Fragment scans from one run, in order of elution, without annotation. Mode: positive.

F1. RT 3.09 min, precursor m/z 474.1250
++++ (>50%) | 110.0601 / 226.0710
+++ (20-50%) | 180.0660
++ (5-20%) | 89.0242 / 111.0632 / 136.0402 / 208.0619 / 227.0746 / 431.1898
+ (<5%) | 85.0283 / 127.0388 / 133.0638 / 138.0557 / 159.0286 / 162.0538 / 181.0694 / 389.1791 / 429.1751

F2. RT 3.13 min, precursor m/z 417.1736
++++ (>50%) | 151.0397 / 417.1721
++ (5-20%) | 97.0274 / 127.0422 / 159.0312 / 349.1100
+ (<5%) | 145.0518 / 152.0427 / 229.1418 / 271.1162 / 305.0903

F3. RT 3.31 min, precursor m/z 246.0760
++++ (>50%) | 243.0907
+++ (20-50%) | 98.9761 / 116.9872 / 140.0590 / 173.0495 / 177.0055 / 203.0772 / 225.0787
++ (5-20%) | 112.9919 / 134.9962 / 143.0043 / 155.0378 / 158.9974 / 161.0500 / 191.0581 / 213.0803 / 231.0927 / 244.0938

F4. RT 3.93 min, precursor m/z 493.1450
++++ (>50%) | 449.1562 / 493.1453
+++ (20-50%) | 407.1452 / 413.1782 / 451.1526
++ (5-20%) | 245.0919 / 289.0524 / 371.1682 / 414.1847 / 450.1591 / 457.1689
+ (<5%) | 225.1859 / 245.0636 / 247.0882 / 408.1494 / 409.1447 / 452.1560 / 458.1712

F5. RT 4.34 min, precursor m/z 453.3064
++++ (>50%) | 184.0731
+++ (20-50%) | 95.0867 / 237.2222 / 255.2321 / 293.1707
++ (5-20%) | 81.0704 / 85.0665 / 109.0994 / 121.1023 / 123.1182 / 127.0418 / 135.1182 / 137.1312 / 149.1310 / 219.2107 / 238.2262 / 291.1553 / 294.1837

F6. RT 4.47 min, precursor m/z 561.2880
++++ (>50%) | 517.2996 / 561.2874
+++ (20-50%) | 475.2906 / 559.3101
++ (5-20%) | 313.2356 / 459.2267 / 515.2802 / 518.3041
+ (<5%) | 98.0958 / 314.2368 / 315.1888 / 333.1958 / 357.1996 / 473.2695 / 476.2929 / 477.2387 / 519.3040 / 558.3631

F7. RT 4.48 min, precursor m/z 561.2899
++++ (>50%) | 517.2990 / 559.3085 / 561.2888
+++ (20-50%) | 518.3036
++ (5-20%) | 313.2359 / 315.1843 / 339.1862 / 459.2312 / 475.2902 / 476.2944 / 477.2393 / 515.2820 / 519.3051 / 558.3632
+ (<5%) | 98.0963 / 320.1758 / 473.2764 / 558.2958

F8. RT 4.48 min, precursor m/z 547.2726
++++ (>50%) | 503.2840 / 547.2729
+++ (20-50%) | 461.2730 / 504.2897 / 545.3340
++ (5-20%) | 299.2218 / 462.2770 / 544.3131 / 545.2538
+ (<5%) | 121.1013 / 127.0410 / 279.1339 / 299.1319 / 443.2631 / 501.2626 / 502.2679 / 505.2961 / 527.2548

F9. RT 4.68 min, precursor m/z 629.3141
++++ (>50%) | 627.2998 / 629.3120
+++ (20-50%) | 583.3097
++ (5-20%) | 361.2071 / 361.2350 / 362.2391 / 363.2489 / 377.2304 / 379.2407 / 541.3004 / 582.3036 / 584.3086 / 585.3247 / 586.3273 / 587.3356 / 626.2901
+ (<5%) | 381.2623 / 543.3118

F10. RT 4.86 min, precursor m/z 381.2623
++++ (>50%) | 381.2608
+++ (20-50%) | 379.2454

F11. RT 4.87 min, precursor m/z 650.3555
++++ (>50%) | 650.3542
+++ (20-50%) | 183.1487 / 211.1446 / 395.1996
++ (5-20%) | 120.0815 / 233.1636 / 248.1278 / 265.1571 / 344.1993 / 358.2131 / 390.2042 / 396.1950 / 503.2870 / 504.2899 / 537.2717 / 538.2724 / 605.3347 / 606.3391

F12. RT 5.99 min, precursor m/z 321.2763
++++ (>50%) | 209.1516
++ (5-20%) | 127.0734 / 210.1553 / 321.2777
+ (<5%) | 139.0733

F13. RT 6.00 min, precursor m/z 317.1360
++++ (>50%) | 209.1511
+++ (20-50%) | 149.0631
++ (5-20%) | 105.0355
+ (<5%) | 127.0723

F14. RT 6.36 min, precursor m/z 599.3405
++++ (>50%) | 599.3409
+ (<5%) | 240.1761

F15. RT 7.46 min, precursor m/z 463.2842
++++ (>50%) | 337.2744
+++ (20-50%) | 338.2794
++ (5-20%) | 95.0861 / 98.9820 / 109.0993 / 121.1004 / 127.0153 / 155.0086 / 175.1489 / 183.0415 / 201.0504
+ (<5%) | 93.0689 / 105.0705 / 107.0884 / 123.1190 / 147.1183 / 245.2253 / 263.2431

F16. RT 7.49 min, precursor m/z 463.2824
++++ (>50%) | 337.2752
+++ (20-50%) | 338.2783
++ (5-20%) | 95.0848 / 98.9826 / 109.1011 / 123.1150 / 127.0149 / 155.0117
+ (<5%) | 67.0560 / 119.0847 / 133.1032 / 137.1348 / 161.1304 / 183.0427 / 201.0545 / 245.2226 / 263.2334 / 339.2834

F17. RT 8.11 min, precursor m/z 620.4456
++++ (>50%) | 540.0066
+++ (20-50%) | 475.9947 / 477.9904 / 558.0173 / 620.4434
++ (5-20%) | 289.9425 / 331.9516 / 351.9601 / 393.9703 / 395.9636 / 413.9800 / 415.9737 / 455.9880 / 457.9859 / 541.0095
+ (<5%) | 291.9400 / 353.9568 / 478.9918

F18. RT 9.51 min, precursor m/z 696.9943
++++ (>50%) | 117.0906 / 597.4808 / 598.5201 / 599.4983 / 600.5146

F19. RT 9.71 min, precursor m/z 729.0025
++++ (>50%) | 729.0008
++ (5-20%) | 184.0745 / 389.2420 / 447.2995 / 563.3813 / 621.4190 / 727.4877

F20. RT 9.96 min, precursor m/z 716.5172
++++ (>50%) | 575.5037
+++ (20-50%) | 576.5100
++ (5-20%) | 121.1039 / 203.0546 / 573.4846 / 574.4879 / 577.5099 / 595.4783 / 599.4993

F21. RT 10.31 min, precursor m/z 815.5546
++++ (>50%) | 815.5595
++ (5-20%) | 203.0528 / 284.8162
+ (<5%) | 117.0913 / 157.1043 / 184.0722 / 186.1202 / 233.1750 / 235.1590 / 244.1691 / 337.1058 / 447.2921 / 448.2957 / 505.3318 / 563.3812 / 621.4156 / 679.4543 / 737.4943

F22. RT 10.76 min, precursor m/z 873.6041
++++ (>50%) | 873.6013
++ (5-20%) | 203.0540 / 447.2876 / 505.3334 / 621.4175
+ (<5%) | 117.0939 / 157.1021 / 175.1326 / 186.1245 / 206.1317 / 273.1832 / 622.4183 / 679.4645 / 680.4626 / 737.4944 / 738.5115 / 795.5526 / 844.0474

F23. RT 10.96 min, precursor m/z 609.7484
++++ (>50%) | 609.7465
+++ (20-50%) | 203.0545
++ (5-20%) | 204.0568 / 205.0723
+ (<5%) | 117.0913 / 175.1361 / 438.2921 / 606.4167

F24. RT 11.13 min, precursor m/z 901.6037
++++ (>50%) | 901.5992
++ (5-20%) | 475.2867 / 533.3242 / 649.4133 / 707.4591 / 765.4988 / 899.6217
+ (<5%) | 200.1186 / 203.1265 / 229.1390 / 359.2056 / 417.2452 / 591.3709 / 650.4108 / 823.5429 / 899.1100

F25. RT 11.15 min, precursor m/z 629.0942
++++ (>50%) | 629.0944
++ (5-20%) | 447.2920 / 467.3101
+ (<5%) | 231.0894 / 389.2554 / 429.2794 / 438.2920 / 505.3235 / 506.3305 / 525.8532 / 563.3759 / 621.4195

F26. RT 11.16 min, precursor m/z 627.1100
++++ (>50%) | 624.0338
++ (5-20%) | 389.2452 / 409.7736 / 438.2859 / 447.3048 / 505.3329 / 541.0088 / 542.0131 / 621.4167 / 623.0330 / 624.3820 / 625.0285 / 625.3716

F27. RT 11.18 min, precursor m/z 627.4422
++++ (>50%) | 624.0302
+++ (20-50%) | 624.3797
++ (5-20%) | 389.2511 / 409.2638 / 438.2972 / 447.3010 / 466.2991 / 496.3345 / 542.0076 / 563.3771 / 621.4165 / 625.0347

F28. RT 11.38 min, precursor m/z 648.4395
++++ (>50%) | 648.4388
++ (5-20%) | 351.2297 / 467.3044
+ (<5%) | 389.2522 / 447.2975 / 505.3383 / 563.3772 / 621.4164

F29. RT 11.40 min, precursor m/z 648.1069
++++ (>50%) | 648.1044
++ (5-20%) | 409.2686 / 438.2866 / 505.3327 / 563.3691 / 621.4213
+ (<5%) | 80.9467 / 87.0448 / 117.0914 / 380.2387 / 389.2539 / 410.2686 / 467.3065

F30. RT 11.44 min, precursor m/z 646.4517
++++ (>50%) | 380.2441 / 409.2692 / 447.2953 / 467.8242 / 505.3352
+++ (20-50%) | 331.2073 / 341.1946 / 389.2480 / 467.3052 / 481.8052 / 510.3368 / 621.4214 / 622.4142

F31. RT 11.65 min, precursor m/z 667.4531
++++ (>50%) | 667.4507
++ (5-20%) | 117.0909 / 311.2992 / 389.2553 / 394.2455 / 409.2712 / 447.2868 / 467.3097 / 505.3390 / 563.3736 / 583.4045 / 621.4139 / 649.4068 / 652.1061
+ (<5%) | 591.3734 / 651.7634

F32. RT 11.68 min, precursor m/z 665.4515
++++ (>50%) | 117.0933 / 233.1768 / 380.2468 / 409.2667 / 447.2946 / 467.3000 / 651.7686 / 663.4500
+++ (20-50%) | 81.0299 / 417.2415 / 423.2691 / 467.8183 / 563.3753

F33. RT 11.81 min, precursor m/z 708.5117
++++ (>50%) | 495.2659 / 551.3295 / 607.3917 / 663.4548
+++ (20-50%) | 552.3322 / 608.3942 / 664.4580
++ (5-20%) | 439.2066 / 496.2696 / 553.3421 / 609.4037 / 665.4600
+ (<5%) | 495.1932 / 497.2764 / 708.5083

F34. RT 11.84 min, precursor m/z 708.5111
++++ (>50%) | 495.2657 / 551.3280 / 607.3923 / 663.4532
+++ (20-50%) | 496.2701 / 552.3340 / 608.3972 / 664.4578
++ (5-20%) | 439.2033 / 553.3319 / 609.4033
+ (<5%) | 440.2009 / 497.2726 / 551.2361 / 665.4644 / 705.7921 / 706.4641 / 708.5093

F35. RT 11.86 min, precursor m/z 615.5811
++++ (>50%) | 615.5808
+ (<5%) | 203.0545

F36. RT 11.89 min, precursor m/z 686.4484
++++ (>50%) | 686.4470
++ (5-20%) | 417.2432 / 684.4416
+ (<5%) | 87.0437 / 157.1206 / 438.2871 / 475.2854 / 510.3225 / 533.3240 / 539.3538 / 591.3761 / 649.4041 / 670.7894 / 683.4496

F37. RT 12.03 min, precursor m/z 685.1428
++++ (>50%) | 438.2853 / 447.2902 / 496.3285
+++ (20-50%) | 409.2708 / 467.3087 / 505.3387 / 516.3408 / 525.3539 / 621.4194 / 679.4531 / 683.4244

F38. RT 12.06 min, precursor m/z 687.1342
++++ (>50%) | 687.1348
+++ (20-50%) | 685.4360
++ (5-20%) | 467.3112
+ (<5%) | 380.7484 / 389.2560 / 409.2695 / 438.2800 / 447.2922 / 496.3338 / 554.8890 / 621.4222 / 679.4568

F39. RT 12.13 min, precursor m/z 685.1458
++++ (>50%) | 467.3100 / 525.3572 / 683.4280

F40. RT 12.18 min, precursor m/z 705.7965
++++ (>50%) | 705.7990
++ (5-20%) | 452.7914 / 480.8009 / 481.8060 / 510.3246 / 510.8289 / 551.3309 / 568.3693 / 591.3663 / 626.4120 / 664.4506 / 687.4664 / 690.1368

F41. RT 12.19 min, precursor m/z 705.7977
++++ (>50%) | 705.7988
++ (5-20%) | 394.2380 / 481.8109 / 533.3275 / 607.3892 / 649.4173 / 690.1262 / 690.4745 / 691.1270

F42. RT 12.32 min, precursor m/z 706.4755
++++ (>50%) | 706.4819
++ (5-20%) | 467.3135 / 467.8024 / 496.3438 / 663.4509 / 679.4598

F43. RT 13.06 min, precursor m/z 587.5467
++++ (>50%) | 587.5494
+ (<5%) | 587.4351

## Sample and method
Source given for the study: food metagenome
Acquired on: maXis
Run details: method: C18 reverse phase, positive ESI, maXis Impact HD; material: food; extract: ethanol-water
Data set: GFOP - Food - Plate1-26;28
